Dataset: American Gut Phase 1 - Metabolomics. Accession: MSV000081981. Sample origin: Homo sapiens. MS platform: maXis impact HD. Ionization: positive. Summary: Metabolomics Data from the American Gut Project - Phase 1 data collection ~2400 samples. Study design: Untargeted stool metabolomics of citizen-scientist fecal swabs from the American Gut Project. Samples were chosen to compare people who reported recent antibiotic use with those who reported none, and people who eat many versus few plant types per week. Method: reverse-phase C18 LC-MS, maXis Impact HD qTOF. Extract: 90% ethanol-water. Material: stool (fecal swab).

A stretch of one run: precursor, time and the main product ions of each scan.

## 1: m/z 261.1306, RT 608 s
86.0599	4%
90.9771	5%
138.0979	5%
208.0737	3%
219.1001	5%
259.1125	4%
261.1297	100%

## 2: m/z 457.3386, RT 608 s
120.9652	8%
230.1505	9%
289.1430	7%
341.2030	7%
389.0036	5%
411.2775	6%
453.7354	5%
455.3394	14%
457.3434	100%

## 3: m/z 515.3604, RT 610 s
89.0603	4%
155.0644	5%
178.9619	9%
256.2645	8%
264.0533	6%
283.2632	5%
332.1843	8%
350.1099	4%
453.1879	7%
457.2262	5%
457.3436	4%
468.3666	4%
469.3173	7%
496.4278	6%
512.3981	4%
512.4337	5%
512.4835	6%
513.2672	6%
513.3522	7%
513.4833	5%
515.3558	100%

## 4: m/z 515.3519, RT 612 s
89.0644	5%
149.1400	6%
204.8648	4%
208.8161	6%
228.1806	4%
229.0040	5%
235.2449	5%
246.3028	4%
273.2421	7%
345.2542	4%
469.2918	3%
469.3185	4%
501.4543	5%
512.3891	14%
512.4964	7%
512.5286	6%
513.3540	7%
513.5106	11%
515.3509	100%

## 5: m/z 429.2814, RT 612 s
175.1446	5%
205.1254	5%
426.1149	8%
427.2264	4%
427.3008	100%
427.7354	7%
429.2834	34%

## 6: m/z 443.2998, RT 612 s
127.0405	18%
128.9589	21%
227.0752	20%
341.1861	14%
377.2483	30%
399.2334	46%
401.0135	29%
441.3250	15%
443.2971	100%

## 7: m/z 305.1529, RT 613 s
303.1315	100%
303.2017	68%

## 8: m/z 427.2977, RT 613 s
107.0855	7%
179.1051	6%
187.1080	5%
205.1222	7%
328.8093	10%
386.9762	6%
409.1141	5%
425.2845	5%
425.4278	9%
427.3037	100%

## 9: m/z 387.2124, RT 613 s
79.0874	24%
111.1132	14%
155.0654	30%
190.9117	19%
205.2027	19%
225.1129	14%
252.9684	12%
267.1536	19%
325.0804	16%
340.3476	14%
341.1903	61%
342.1926	15%
385.0797	17%
385.2529	100%
385.2960	27%

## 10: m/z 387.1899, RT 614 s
135.0860	28%
147.1174	30%
168.0763	70%
283.1469	27%
341.1961	98%
342.1919	30%
385.2638	100%

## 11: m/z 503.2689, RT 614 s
87.0564	16%
159.1090	19%
164.0987	23%
211.0907	22%
211.1437	27%
305.2423	32%
353.2295	30%
415.2091	25%
440.8411	25%
457.2717	40%
458.2821	41%
459.2762	18%
459.3355	28%
485.3618	25%
500.3774	20%
500.5250	20%
501.3371	100%
501.4768	25%
501.7595	21%

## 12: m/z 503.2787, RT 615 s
89.0571	7%
136.1204	5%
145.0202	6%
183.0622	6%
311.1834	6%
344.1845	6%
371.3376	5%
399.2357	6%
400.2471	6%
416.2243	5%
437.1943	8%
442.4093	4%
443.2277	8%
457.2797	6%
457.3566	5%
459.2313	4%
461.0330	4%
494.2814	11%
500.3520	9%
501.3240	5%
501.3771	6%
503.2778	100%

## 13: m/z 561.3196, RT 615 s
108.0836	4%
124.0868	6%
226.9488	3%
241.1089	3%
267.1685	3%
281.3001	3%
282.2831	7%
310.3098	9%
378.8750	3%
379.1931	3%
390.3549	3%
501.2928	3%
502.3549	3%
503.2859	3%
516.3172	4%
516.3795	3%
533.3216	3%
544.4675	3%
559.2745	4%
559.3817	86%
559.5193	18%
561.3230	100%

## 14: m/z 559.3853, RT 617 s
87.0437	11%
149.1257	7%
203.1252	6%
209.1124	5%
227.0452	7%
262.1735	9%
336.2314	6%
347.2674	8%
357.0456	6%
357.1105	6%
411.2703	5%
415.2310	5%
458.2814	7%
469.3185	13%
475.0085	8%
515.2607	5%
515.3202	25%
521.3522	6%
525.8535	6%
531.0277	5%
557.3775	14%
559.3794	100%

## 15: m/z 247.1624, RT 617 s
107.0666	12%
124.0877	100%
124.1198	6%
125.0897	21%
166.0963	8%
189.1164	9%
206.1393	15%
247.1600	16%

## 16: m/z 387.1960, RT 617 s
87.0449	5%
107.0847	4%
152.1527	5%
283.1482	5%
312.1404	4%
329.1353	4%
336.1093	8%
337.1526	6%
341.1553	4%
341.1981	17%
345.0020	5%
385.1708	5%
385.2550	45%
387.1980	100%

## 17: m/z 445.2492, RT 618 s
132.1015	24%
139.0750	21%
216.1476	33%
341.1949	64%
353.2291	20%
399.0062	25%
399.2283	63%
401.9941	19%
402.6606	29%
402.9780	27%
443.3085	100%

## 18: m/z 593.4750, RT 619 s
97.0544	6%
97.0997	7%
157.1183	5%
178.1182	6%
227.1649	5%
255.1909	9%
255.2332	11%
273.1870	6%
306.2043	6%
309.0761	5%
310.3150	6%
311.1963	5%
352.2153	5%
364.2223	6%
429.2931	5%
542.0981	5%
546.3539	6%
573.3878	6%
590.4382	9%
590.5657	9%
591.3532	10%
593.4825	100%

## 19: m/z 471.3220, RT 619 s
161.1319	4%
179.1174	6%
203.0176	6%
253.1111	7%
279.9619	5%
282.9364	5%
286.8716	10%
304.9481	7%
315.0814	10%
318.1649	8%
360.3192	4%
363.1611	6%
396.3627	6%
397.7995	6%
466.2572	6%
468.5076	5%
468.5399	6%
469.2094	6%
469.3231	19%
469.3998	8%
471.3287	100%

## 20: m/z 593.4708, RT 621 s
87.0432	6%
240.2720	7%
283.2589	6%
310.3105	10%
324.2939	6%
327.3406	17%
331.1837	5%
407.0387	7%
464.9883	8%
473.2975	8%
495.3977	5%
496.4285	5%
505.3300	5%
514.2717	9%
525.2739	5%
590.5169	11%
591.3415	10%
591.3840	21%
591.4501	6%
591.5922	6%
591.9305	6%
593.4788	100%

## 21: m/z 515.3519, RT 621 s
83.0115	67%
256.2642	57%
265.2720	45%
290.1276	83%
296.2483	57%
403.0792	62%
411.2632	52%
433.0846	64%
447.2997	45%
449.3950	100%
450.3302	48%
466.3017	45%
469.3033	48%
472.2706	45%
472.9980	48%
474.9908	38%
511.4073	40%
511.8252	71%
512.4722	52%
512.5263	48%
513.3512	43%
513.7954	50%

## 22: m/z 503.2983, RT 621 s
132.9906	34%
155.0675	38%
160.1247	34%
177.1631	60%
256.8366	25%
267.1093	32%
270.2153	31%
335.0650	29%
372.0595	48%
399.1527	29%
399.2354	28%
413.1721	40%
437.2181	42%
444.2668	25%
457.2708	75%
458.2364	38%
460.3869	37%
501.3356	100%
501.4307	51%

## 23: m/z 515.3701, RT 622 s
124.1104	65%
150.1010	57%
173.1300	39%
201.1326	55%
234.0590	35%
284.2688	57%
361.4219	35%
365.2857	73%
393.2988	55%
457.3369	53%
468.9443	39%
479.3280	61%
512.4650	100%
513.3762	98%

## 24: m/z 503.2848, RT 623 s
182.1175	3%
194.1207	4%
241.1045	3%
273.1309	4%
276.1493	4%
297.1865	3%
379.2998	4%
399.2268	5%
399.2595	4%
411.2723	4%
430.0716	3%
437.2041	3%
457.2744	13%
459.2921	6%
459.3501	3%
498.3266	3%
500.3581	4%
500.4356	3%
501.3307	13%
501.3734	10%
501.5351	5%
503.2842	100%

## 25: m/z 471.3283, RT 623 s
233.1706	6%
284.0681	5%
301.0638	5%
307.2333	4%
375.2944	7%
389.0253	7%
415.1729	4%
452.9955	5%
468.2956	6%
468.4320	4%
469.3186	10%
469.3901	8%
471.3307	100%

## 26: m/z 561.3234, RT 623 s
125.0685	3%
177.1015	3%
226.1202	5%
226.9468	4%
281.2593	3%
282.2796	4%
301.1605	3%
310.3150	7%
311.3121	4%
393.1990	4%
448.4063	3%
458.2783	5%
476.2874	4%
479.3069	3%
496.9729	3%
513.2710	4%
515.3293	12%
558.5831	7%
559.3098	3%
559.3851	95%
559.5173	18%
561.3235	100%

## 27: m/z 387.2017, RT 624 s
224.2038	6%
244.0644	6%
282.2458	3%
283.1364	4%
304.9455	5%
341.1975	16%
342.1910	5%
385.2221	10%
385.2543	22%
385.3405	5%
387.1998	100%

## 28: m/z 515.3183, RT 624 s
110.1286	55%
268.9837	61%
336.8027	57%
339.3078	82%
385.1763	35%
447.0262	49%
447.3411	39%
473.2581	43%
494.5263	37%
497.2785	49%
512.4988	39%
513.3404	53%
513.4067	41%
513.5157	100%

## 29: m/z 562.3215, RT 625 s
158.1270	6%
189.1686	7%
282.2776	6%
283.2774	7%
299.3157	10%
310.3111	8%
310.3316	10%
415.2248	8%
457.2798	7%
485.3398	8%
501.3264	7%
515.3205	16%
516.3273	7%
526.3615	6%
542.5482	6%
557.8435	7%
559.3829	100%
559.4677	7%
559.5159	23%
560.3828	40%
560.5313	9%
562.3281	53%

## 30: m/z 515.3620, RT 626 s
142.1198	4%
158.9666	6%
179.1075	6%
277.1853	4%
311.1788	4%
345.2369	5%
347.1790	3%
435.7057	8%
454.2767	3%
470.2793	3%
473.2891	4%
512.3799	5%
512.4919	3%
513.2371	3%
513.3229	4%
513.3747	6%
513.4515	4%
513.5268	4%
515.3566	100%

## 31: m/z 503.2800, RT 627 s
87.0453	6%
145.0531	5%
148.1007	8%
267.1542	9%
339.2946	8%
341.1831	5%
399.2321	7%
431.3707	5%
501.2179	8%
501.3517	13%
503.2815	100%

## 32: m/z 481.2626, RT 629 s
124.9353	16%
311.1267	14%
361.2025	6%
391.2253	6%
436.0079	9%
465.3522	5%
465.3906	7%
467.3808	6%
477.1978	8%
477.2281	6%
478.2346	5%
479.3249	100%
481.2592	64%

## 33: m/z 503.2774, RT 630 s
168.0752	3%
175.1450	4%
195.1434	8%
198.0847	3%
307.2514	3%
338.0079	4%
399.2203	6%
437.2414	3%
457.2833	9%
457.3226	4%
458.3081	5%
476.2954	4%
501.3099	10%
503.2823	100%
